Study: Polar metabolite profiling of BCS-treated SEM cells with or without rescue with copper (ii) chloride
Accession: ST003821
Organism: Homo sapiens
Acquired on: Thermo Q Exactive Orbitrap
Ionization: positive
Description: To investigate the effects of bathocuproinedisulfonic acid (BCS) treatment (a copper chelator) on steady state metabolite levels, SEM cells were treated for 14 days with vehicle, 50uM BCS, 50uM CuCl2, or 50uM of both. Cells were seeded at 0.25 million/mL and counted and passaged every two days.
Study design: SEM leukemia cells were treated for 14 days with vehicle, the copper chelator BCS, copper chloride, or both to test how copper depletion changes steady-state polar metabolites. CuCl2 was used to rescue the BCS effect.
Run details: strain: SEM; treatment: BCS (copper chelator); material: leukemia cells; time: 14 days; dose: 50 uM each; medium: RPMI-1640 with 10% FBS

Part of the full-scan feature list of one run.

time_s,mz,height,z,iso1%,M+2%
142,521.083,5.3e6,1,27,6
142,431.035,1.1e6,1,23,-
142,178.098,8.5e5,-,-,-
143,195.123,2.0e7,1,8,-
143,212.149,1.5e6,-,-,-
145,137.071,1.2e6,-,-,-
151,114.091,6.0e6,1,7,-
151,139.087,1.1e6,1,8,-
152,167.081,4.6e6,-,-,-
155,181.026,1.5e6,-,-,-
157,127.039,4.0e6,1,7,-
157,256.081,1.1e6,1,11,-
157,102.128,1.0e6,-,-,-
160,138.091,2.9e6,1,7,-
163,125.071,2.4e6,1,7,-
164,151.096,1.4e7,1,6,-
164,168.123,3.6e6,1,7,-
164,171.076,2.2e6,1,8,-
164,253.104,1.0e6,-,-,-
164,89.060,9.5e5,-,-,-
167,167.081,4.8e6,-,-,-
167,124.063,2.1e6,1,6,-
167,366.074,1.0e6,1,17,-
172,227.066,9.7e5,1,10,-
172,175.054,9.0e5,-,-,-
173,197.044,5.1e6,1,10,-
173,521.083,3.3e6,1,30,7
173,111.055,1.6e6,-,-,-
173,96.044,1.6e6,-,-,-
173,265.070,9.0e5,1,16,-
173,431.035,8.8e5,1,25,-
175,169.097,3.2e6,1,10,-
175,213.087,2.4e6,-,-,-
176,132.066,1.7e6,-,-,-
178,102.055,6.1e6,1,4,-
178,118.050,4.8e6,1,4,-
178,166.097,4.5e6,-,-,-
178,201.087,3.4e6,1,9,-
178,417.020,3.3e6,1,19,7
178,137.071,1.7e6,1,8,-
178,183.076,1.3e6,-,-,-
178,153.066,1.2e6,1,7,8
178,74.060,1.0e6,-,-,-
179,155.081,1.4e7,1,7,1
179,84.044,1.5e6,-,-,-
179,152.082,9.3e5,1,8,-
181,202.180,1.3e6,1,11,-
184,123.055,5.3e6,1,7,-
184,83.060,1.8e6,1,4,-
185,88.112,9.1e5,-,-,-
191,172.060,2.9e6,1,8,-
193,242.066,1.7e6,1,11,-
194,156.066,1.1e6,-,-,-
197,113.071,3.9e6,-,-,-
200,136.087,1.5e6,-,-,-
200,215.102,9.2e5,1,13,-
202,166.097,6.9e7,1,9,-
202,149.071,9.0e6,1,10,-
202,190.097,2.0e6,1,11,-
202,243.112,9.8e5,-,-,-
202,97.076,9.1e5,-,-,-
205,101.071,2.8e7,-,-,-
205,594.040,3.6e6,1,34,14
206,141.066,2.9e6,-,-,-
207,127.039,4.4e6,1,8,-
207,289.091,4.3e6,1,14,-
212,529.015,1.4e6,1,22,12
213,101.071,4.6e7,1,0,-
213,185.092,2.6e7,1,8,1
213,102.074,2.2e6,-,-,-
215,170.081,4.9e6,1,8,-
215,167.081,3.0e6,1,10,-
215,878.871,2.8e6,1,40,38
215,131.034,8.4e5,-,-,-
216,466.906,3.8e6,1,19,20
216,873.915,2.8e6,1,40,32
216,478.952,1.5e6,-,-,-
216,482.904,1.1e6,-,-,-
218,450.932,1.2e7,1,16,12
218,217.070,8.4e5,-,-,-
219,113.071,6.3e6,1,6,-
219,127.087,4.0e6,1,6,-
219,479.944,1.5e6,1,17,-
219,187.060,1.4e6,1,10,-
221,213.087,1.3e6,-,-,-
222,477.949,8.2e6,-,-,-
222,232.154,4.3e6,1,12,-
222,846.897,1.0e6,1,40,31
225,99.055,3.3e6,1,5,-
225,449.966,8.6e5,1,11,-
228,445.976,1.8e8,1,18,13
228,410.939,3.1e6,1,17,14
228,258.080,1.0e6,-,-,-
229,143.081,6.6e6,1,5,-
229,125.071,1.2e6,-,-,-
232,445.951,1.2e6,-,-,-
235,231.097,8.9e5,1,10,-
237,257.077,1.0e7,-,-,-
237,171.076,3.9e6,1,7,-
241,172.060,3.3e6,1,8,-
241,180.087,2.1e6,-,-,-
247,157.097,2.6e6,1,8,-
253,841.941,1.3e6,-,-,-
257,141.066,1.1e6,-,-,-
258,155.081,1.6e6,1,10,5
263,143.081,1.2e7,1,7,-
264,148.060,1.8e6,-,-,-
264,125.071,8.9e5,1,8,-
269,117.085,1.8e6,-,-,-
273,129.066,6.2e6,-,-,-
273,220.118,3.3e6,-,-,-
273,117.085,2.6e6,1,5,4
273,89.997,1.1e6,-,-,-
276,114.066,2.8e6,1,4,-
283,414.027,9.0e5,-,-,-
286,89.996,1.1e6,-,-,-
286,120.065,1.1e6,-,-,-
288,148.060,5.7e6,-,-,-
296,201.087,2.5e6,1,10,-
296,89.996,1.2e6,-,-,-
299,544.033,1.4e6,-,-,-
305,171.076,1.5e6,1,7,-
307,88.076,2.1e6,1,5,-
307,185.092,1.0e6,-,-,-
307,231.097,8.5e5,1,14,-
309,176.113,3.3e7,-,-,-
309,129.105,2.0e7,-,-,-
309,166.086,1.3e7,1,9,-
309,120.081,6.7e6,1,7,-
309,187.108,2.5e6,1,9,-
311,202.071,1.7e6,1,12,-
312,175.110,2.6e6,-,-,-
312,128.101,1.4e6,-,-,-
317,89.997,1.6e6,-,-,-
321,173.092,7.5e6,1,9,-
324,132.102,1.7e6,-,-,-
327,415.999,3.0e7,-,-,-
327,413.982,3.1e6,1,10,-
327,130.159,1.2e6,1,11,-
327,413.967,1.1e6,-,-,-
328,413.993,6.1e6,-,-,-
328,378.967,4.1e6,1,17,-
328,414.033,2.1e6,-,-,-
328,149.023,1.9e6,-,-,-
334,809.973,3.3e7,1,36,23
334,89.997,1.6e6,-,-,-
334,192.087,1.3e6,-,-,-
336,139.119,1.4e7,-,-,-
336,414.027,1.5e6,-,-,-
339,414.004,3.7e8,1,18,-
339,417.003,5.0e6,-,-,-
339,528.074,8.9e5,1,30,-
340,86.096,3.5e6,-,-,-
343,414.041,9.0e5,-,-,-
350,398.976,2.1e6,1,18,16
350,353.115,2.0e6,1,15,-
350,215.066,8.6e5,-,-,-
352,364.988,2.2e6,1,16,8
352,204.123,2.2e6,1,11,-
353,351.009,2.1e6,-,-,-
353,217.118,1.5e6,1,10,-
353,367.004,1.3e6,1,14,-
353,301.048,1.2e6,1,12,-
353,197.044,1.1e6,1,10,-
355,203.055,9.4e5,1,9,-
356,215.055,7.3e6,1,10,1
356,86.096,7.1e6,-,-,-
356,168.011,3.3e6,1,8,5
358,118.086,4.6e7,1,6,-
360,418.960,8.4e6,1,16,8
360,337.030,5.8e6,1,14,9
362,814.929,4.0e6,1,37,25
362,138.116,1.1e6,-,-,-
362,226.180,8.8e5,1,15,-
363,132.102,4.0e7,1,7,-
363,139.119,3.6e7,1,0,-
363,86.096,1.1e7,1,5,-
363,92.110,7.9e6,-,-,-
371,90.055,4.5e6,1,4,-
374,149.023,2.4e6,-,-,-
374,434.934,2.1e6,-,-,-
374,150.058,1.8e6,-,-,-
377,201.087,1.1e6,1,11,-
378,102.055,6.4e6,1,4,-
380,119.082,1.6e6,1,4,-
381,445.977,2.5e6,-,-,-
381,155.082,2.3e6,-,-,-
381,143.082,1.1e6,-,-,-
381,161.092,9.0e5,-,-,-
382,231.097,1.5e6,1,10,-
387,156.072,3.0e7,-,-,-
387,150.058,9.6e6,1,6,-
387,133.032,4.0e6,1,5,4
387,109.063,1.5e6,-,-,-
387,158.068,1.4e6,-,-,-
387,155.069,1.4e6,-,-,-
388,138.049,1.0e7,-,-,-
388,188.071,5.3e6,1,12,-
388,205.097,4.1e6,1,12,-
388,232.081,3.5e6,1,10,-
